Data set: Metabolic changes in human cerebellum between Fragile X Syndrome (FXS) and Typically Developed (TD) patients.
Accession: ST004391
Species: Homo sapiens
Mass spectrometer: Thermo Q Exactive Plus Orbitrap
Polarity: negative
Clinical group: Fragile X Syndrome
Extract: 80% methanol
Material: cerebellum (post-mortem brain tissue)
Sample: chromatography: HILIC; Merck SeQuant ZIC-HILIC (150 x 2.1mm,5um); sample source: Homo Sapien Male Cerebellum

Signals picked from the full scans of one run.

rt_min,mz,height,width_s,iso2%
3.11,228.089,2.9e4,4,-
3.11,135.055,2.8e4,6,-
3.11,142.050,2.8e4,25,-
3.11,214.072,2.6e4,9,-
3.11,239.105,2.4e4,4,-
3.11,201.077,2.2e4,19,-
3.11,243.100,2.0e4,4,-
3.14,192.049,3.5e4,26,-
3.14,244.897,3.5e4,83,-
3.16,156.995,7.6e4,9,-
3.16,188.035,2.9e4,18,-
3.16,153.991,2.4e4,6,-
3.16,186.114,2.1e4,19,-
3.19,83.024,1.9e5,6,-
3.19,289.980,3.8e4,21,-
3.19,97.028,2.2e4,9,-
3.19,245.895,3.8e4,38,-
3.21,84.008,1.8e5,20,-
3.21,151.039,2.1e4,16,-
3.21,168.102,1.9e4,9,-
3.24,169.122,2.6e4,6,-
3.24,95.979,2.3e4,37,-
3.24,275.104,2.2e4,16,-
3.26,190.073,3.0e4,10,-
3.26,94.028,2.4e4,10,-
3.26,156.066,2.1e4,12,-
3.29,117.054,1.8e5,18,-
3.29,173.046,4.2e4,12,-
3.29,245.093,3.1e4,18,-
3.29,926.485,2.2e4,6,-
3.31,91.029,2.0e5,10,-
3.31,148.051,1.8e5,9,-
3.31,134.035,1.6e5,12,-
3.31,136.051,1.5e5,10,-
3.31,75.007,1.5e5,48,-
3.31,131.035,1.4e5,10,-
3.31,82.028,1.3e5,10,-
3.31,105.045,1.3e5,15,-
3.31,157.051,1.2e5,15,-
3.31,186.078,1.2e5,10,-
3.31,121.051,1.2e5,10,-
3.31,163.061,1.2e5,12,-
3.31,122.035,1.2e5,7,-
3.31,150.066,1.1e5,16,-
3.31,130.040,1.1e5,13,-
3.31,159.067,1.1e5,7,-
3.31,133.051,1.0e5,12,-
3.31,147.067,9.6e4,9,-
3.31,124.050,9.2e4,9,-
3.31,138.066,8.6e4,7,-
3.31,162.066,8.6e4,12,-
3.31,175.062,8.5e4,9,-
3.31,149.046,8.3e4,6,-
3.31,110.035,7.7e4,6,-
3.31,114.018,7.4e4,10,-
3.31,111.055,7.3e4,6,-
3.31,108.019,7.2e4,6,-
3.31,107.024,6.9e4,13,-
3.31,198.078,6.5e4,12,-
3.31,173.082,6.3e4,12,-
3.31,125.034,6.1e4,12,-
3.31,189.077,6.0e4,12,-
3.31,177.077,6.0e4,12,-
3.31,146.071,5.9e4,10,-
3.31,134.071,5.5e4,10,-
3.31,172.062,5.4e4,9,-
3.31,144.056,5.4e4,15,-
3.31,166.061,4.9e4,9,-
3.31,93.008,4.9e4,6,-
3.31,161.082,4.7e4,7,-
3.31,100.039,4.4e4,22,-
3.31,200.093,4.3e4,7,-
3.31,152.045,4.2e4,4,-
3.31,225.089,4.2e4,3,-
3.31,213.089,3.9e4,10,-
3.31,184.062,3.8e4,12,-
3.31,135.067,3.8e4,6,-
3.31,146.035,3.7e4,10,-
3.31,138.030,3.7e4,4,-
3.31,96.055,3.4e4,12,-
3.31,160.062,3.3e4,6,-
3.31,210.078,3.2e4,7,-
3.31,216.088,3.2e4,10,-
3.31,165.077,3.0e4,15,-
3.31,139.050,3.0e4,12,-
3.31,150.030,3.0e4,10,-
3.31,133.040,2.9e4,7,-
3.31,164.046,2.9e4,10,-
3.31,204.088,2.7e4,7,-
3.31,203.093,2.2e4,9,-
3.31,211.073,2.1e4,6,-
3.31,100.003,2.1e4,10,-
3.31,174.066,2.1e4,7,-
3.36,170.081,3.1e4,32,-
3.36,201.113,2.0e4,9,-
3.38,84.008,1.7e5,7,-
3.38,213.149,2.9e4,12,-
3.38,169.086,2.7e4,23,-
3.41,151.050,6.5e4,16,-
3.41,131.035,5.4e4,4,-
3.41,708.349,3.2e4,6,-
3.41,134.046,3.1e4,16,-
3.41,143.034,2.8e4,70,-
3.41,146.027,2.8e4,19,-
3.41,82.953,2.7e4,13,-
3.41,144.110,2.6e4,73,-
3.43,91.021,2.0e5,9,-
3.43,100.984,1.3e5,78,-
3.43,126.055,2.2e4,12,-
3.46,201.124,3.7e4,28,-
3.46,113.034,3.2e4,25,-
3.46,138.018,2.2e4,34,-
3.46,200.173,2.2e4,22,-
3.48,176.038,3.1e4,19,-
3.50,131.035,7.5e4,4,-
3.50,160.051,2.8e4,6,-
3.50,216.089,2.2e4,9,-
3.50,108.055,2.0e4,7,-
3.53,84.008,1.8e5,6,-
3.53,708.684,2.8e4,22,-
3.53,122.966,2.6e4,83,-
3.53,202.073,2.2e4,15,-
3.53,122.024,2.2e4,13,-
3.53,132.899,2.1e4,12,-
3.53,225.089,2.5e4,5,-
3.55,121.028,1.7e5,9,-
3.55,168.999,3.3e4,10,-
3.55,139.075,2.7e4,12,-
3.58,231.135,4.0e4,29,-
3.58,708.349,3.5e4,9,-
3.60,84.008,2.0e5,10,-
3.65,932.500,2.9e4,10,-
3.65,210.078,2.2e4,9,-
3.68,131.035,6.1e4,4,-
3.68,146.071,4.3e4,7,-
3.68,198.078,4.0e4,9,-
3.68,125.034,4.0e4,22,-
3.68,165.077,2.9e4,9,-
3.68,110.035,2.8e4,19,-
3.68,166.061,2.8e4,13,-
3.68,190.073,2.7e4,7,-
3.68,213.089,2.7e4,7,-
3.68,201.077,2.5e4,10,-
3.68,228.089,2.3e4,4,-
3.68,183.138,2.3e4,28,-
3.68,108.055,2.2e4,6,-
3.68,191.093,2.1e4,9,-
3.68,164.082,2.1e4,9,-
3.70,172.141,2.2e4,15,-
3.72,87.044,1.3e5,72,-
3.72,206.046,6.3e4,149,-
3.72,186.114,2.7e4,15,-
3.77,177.022,5.3e4,15,-
3.77,152.071,2.2e4,45,-
3.77,227.140,2.2e4,37,-
3.80,85.998,3.6e4,35,-
3.80,168.066,2.5e4,12,-
3.80,251.104,2.7e4,42,-
3.82,192.033,1.2e5,19,-
3.82,191.082,3.3e4,16,-
3.82,166.913,2.7e4,122,-
3.82,291.959,2.4e4,13,-
3.82,111.044,1.9e4,29,-
3.85,91.029,1.7e5,9,-
3.85,131.035,1.5e5,6,-
3.85,157.051,1.5e5,6,-
3.85,150.066,1.1e5,10,-
3.85,111.019,9.1e4,7,-
3.85,162.066,8.1e4,9,-
3.85,124.050,7.4e4,7,-
3.85,198.078,6.1e4,9,-
3.85,189.077,6.0e4,18,-
3.85,138.066,5.6e4,23,-
3.85,173.046,5.0e4,9,-
3.85,93.008,4.7e4,4,-
3.85,184.062,4.5e4,4,-
3.85,146.035,4.4e4,4,-
3.85,149.046,4.2e4,12,-
3.85,225.089,4.1e4,4,-
3.85,216.089,3.5e4,6,-
3.85,165.077,2.9e4,6,-
3.85,228.089,2.8e4,7,-
3.85,214.071,2.6e4,13,-
3.85,243.100,2.4e4,7,-
3.85,133.040,2.3e4,19,-
3.85,239.105,2.2e4,10,-
3.85,168.102,2.0e4,13,-
3.85,241.084,1.9e4,6,-
3.87,133.991,1.8e5,13,-
3.87,255.089,3.3e4,19,-
3.90,97.028,2.9e4,18,-
3.92,75.007,1.3e5,99,-
3.92,917.982,3.2e4,31,-
3.92,212.002,3.1e4,9,-
3.92,186.114,2.2e4,10,-
3.94,160.948,3.0e4,158,-
3.97,133.991,2.0e5,6,-
3.97,97.028,3.2e4,9,-
3.97,155.070,2.1e4,15,-
3.99,131.035,1.2e5,6,-
